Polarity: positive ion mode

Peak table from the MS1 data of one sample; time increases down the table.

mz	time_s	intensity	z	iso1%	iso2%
560.726	1161	1.2e5	-	-	-
338.831	1161	1.1e5	-	-	-
176.869	1161	9.6e4	-	-	-
638.699	1161	7.7e4	-	-	-
498.726	1161	7.6e4	-	-	-
438.788	1161	7.1e4	-	-	-
478.742	1161	6.7e4	-	-	-
416.741	1161	6.2e4	-	-	-
172.919	1161	5.9e4	-	-	-
624.724	1161	5.7e4	-	-	-
760.636	1161	5.6e4	-	-	-
662.680	1161	5.5e4	-	-	-
536.682	1161	5.0e4	-	-	-
492.691	1161	4.7e4	-	-	-
452.699	1161	4.4e4	-	-	-
476.744	1162	1.1e5	-	-	-
378.785	1162	9.3e4	-	-	-
598.682	1162	5.3e4	-	-	-
574.636	1162	4.4e4	-	-	-
176.813	1162	4.4e4	-	-	-
372.751	1164	7.3e4	-	-	-
243.980	1164	4.7e4	-	-	-
698.637	1164	4.6e4	-	-	-
576.700	1165	6.2e4	-	-	-
176.885	1165	5.7e4	-	-	-
676.654	1167	4.6e4	-	-	-
144.982	1170	3.3e5	-	-	-
250.051	1175	3.1e5	-	-	-
433.331	1175	8.2e4	-	-	-
313.143	1175	6.0e4	-	-	-
251.185	1176	7.8e4	-	-	-
144.982	1178	2.8e5	-	-	-
128.954	1190	1.9e5	-	-	-
226.180	1190	5.8e4	-	-	-
172.133	1192	1.4e5	-	-	-
388.803	1192	5.9e4	-	-	-
306.858	1193	1.2e5	-	-	-
250.891	1195	1.5e5	-	-	-
184.920	1195	1.4e5	-	-	-
290.884	1195	7.6e4	-	-	-
372.829	1195	4.4e4	-	-	-
143.040	1196	1.5e5	-	-	-
119.040	1198	4.3e4	-	-	-
